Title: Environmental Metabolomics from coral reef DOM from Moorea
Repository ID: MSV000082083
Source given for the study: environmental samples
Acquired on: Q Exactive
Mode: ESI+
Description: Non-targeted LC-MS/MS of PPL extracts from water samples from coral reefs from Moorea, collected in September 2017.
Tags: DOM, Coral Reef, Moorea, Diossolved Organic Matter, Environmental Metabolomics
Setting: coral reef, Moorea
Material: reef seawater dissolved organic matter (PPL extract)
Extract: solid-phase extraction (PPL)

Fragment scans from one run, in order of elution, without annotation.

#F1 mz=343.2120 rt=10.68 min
**major (>15%)** 157.013 139.003 343.209
**minor (<15%)** 213.076

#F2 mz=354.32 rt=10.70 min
**major (>15%)** 354.316 224.107
**minor (<15%)** 336.232 309.225 106.065

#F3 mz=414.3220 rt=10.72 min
**major (>15%)** 271.154 121.065 89.060 165.091 133.086 85.101
**minor (<15%)** 209.117 397.295 93.070 177.112 247.206 147.080 291.232 183.102

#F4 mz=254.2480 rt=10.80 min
**major (>15%)** 254.248 83.086 219.211 97.101 237.221 135.117 81.070 95.086 121.101 149.133 100.076 114.091 109.101 111.117

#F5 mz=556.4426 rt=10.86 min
**major (>15%)** 89.060 133.086 85.101 177.112
**minor (<15%)** 418.996 539.415 257.248 117.091 489.055 87.044 371.229 97.101 447.346 301.272

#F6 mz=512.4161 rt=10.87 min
**major (>15%)** 89.060 133.086 85.101 177.112
**minor (<15%)** 495.389 327.201 257.248 117.091 301.273 97.101 87.044

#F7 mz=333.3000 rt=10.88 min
**major (>15%)** 89.060 85.101 151.097 133.086 283.242
**minor (<15%)** 107.070 121.101 187.148 95.086 161.133 227.179

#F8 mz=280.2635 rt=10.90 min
**major (>15%)** 263.237 95.086 81.070 245.226 280.263 109.101 83.086 97.101 123.117 121.101 133.101 135.117 149.133 147.117

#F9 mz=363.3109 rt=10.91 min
**major (>15%)** 89.060 133.086 195.123 85.101
**minor (<15%)** 322.228 107.071 177.112 251.047 151.097

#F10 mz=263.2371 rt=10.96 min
**major (>15%)** 263.237 95.086 81.070 109.101 123.117 245.226 121.101 107.086 137.132
**minor (<15%)** 135.117 133.101 93.070 163.148 79.054

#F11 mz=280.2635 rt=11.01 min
**major (>15%)** 263.237 95.086 280.263 81.070 245.227 109.101 83.086 97.101 123.117 121.101 135.117 133.101 147.117 149.133

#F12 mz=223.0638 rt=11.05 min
**major (>15%)** 163.112 107.085 133.101 145.100 131.086 163.057 146.113 88.997 95.050

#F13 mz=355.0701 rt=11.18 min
**major (>15%)** 91.057 285.009 355.070 268.978 303.020
**minor (<15%)** 114.073 337.287 81.070 95.085 262.253

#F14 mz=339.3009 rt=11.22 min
**major (>15%)** 321.290 339.301 109.101 95.086 123.117 81.070 304.263 137.132 197.165 305.247 121.101 149.132 97.101 135.117

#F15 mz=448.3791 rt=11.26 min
**major (>15%)** 166.123 149.096 85.065 148.112 167.107 107.086 131.086 186.149
**minor (<15%)** 108.081 93.070 121.101 109.065 151.112 133.101

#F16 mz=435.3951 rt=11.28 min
**major (>15%)** 154.123 171.149
**minor (<15%)** 109.101 95.086 137.096

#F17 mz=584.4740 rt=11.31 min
**major (>15%)** 89.060 133.086 85.101 177.112
**minor (<15%)** 567.448 117.091 371.227 285.279 87.044 447.348

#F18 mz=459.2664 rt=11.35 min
**major (>15%)** 403.204 291.078 347.141
**minor (<15%)** 459.264 403.151

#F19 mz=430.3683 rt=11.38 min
**major (>15%)** 93.070 133.101 151.112 168.138 430.367 110.097
**minor (<15%)** 81.070 150.128 109.101 95.086 107.086 98.096 91.054 105.070

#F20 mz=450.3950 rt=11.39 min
**major (>15%)** 107.086 123.117 168.139 151.112 282.279 93.070 133.101
**minor (<15%)** 169.122 432.385 109.101 81.070 150.128 185.165 95.085

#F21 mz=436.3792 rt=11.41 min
**major (>15%)** 172.133 154.123 109.101
**minor (<15%)** 137.096 418.368

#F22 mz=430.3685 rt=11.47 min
**major (>15%)** 93.070 133.101 430.369 168.139 151.112 110.097 150.128
**minor (<15%)** 81.070 107.086 109.101 105.070 95.085 263.237 91.054

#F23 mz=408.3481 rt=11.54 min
**major (>15%)** 144.102 112.076 126.091
**minor (<15%)** 144.138 84.081

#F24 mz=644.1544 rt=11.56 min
**major (>15%)** 167.056 563.075 91.057 387.060 475.004 359.029 299.061 149.045 371.066 418.995 297.046 461.078 493.016 357.013

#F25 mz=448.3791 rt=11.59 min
**major (>15%)** 186.149 154.123 448.383
**minor (<15%)** 109.101 166.123 416.352 95.086 81.070

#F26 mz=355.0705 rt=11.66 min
**major (>15%)** 91.057 285.010 355.070 268.979
**minor (<15%)** 303.019 114.073

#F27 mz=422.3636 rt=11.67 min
**major (>15%)** 158.118 126.091
**minor (<15%)** 158.154 140.107 81.070 98.097 83.086 111.081

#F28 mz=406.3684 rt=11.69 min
**major (>15%)** 93.070 133.101 256.264 151.112 168.139 110.097
**minor (<15%)** 150.128 142.123 91.054 98.097 105.070 107.086 81.070 109.101

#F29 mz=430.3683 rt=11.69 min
**major (>15%)** 136.112 119.086 168.138 93.070 151.112 91.054
**minor (<15%)** 107.086 95.086 149.096 121.101 133.101 81.070 150.128 148.112

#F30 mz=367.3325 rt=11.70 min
**major (>15%)** 367.330 349.322 333.280 332.295 95.086 81.070
**minor (<15%)** 109.101 123.117 208.170 297.046 93.070 121.101 137.133 225.195
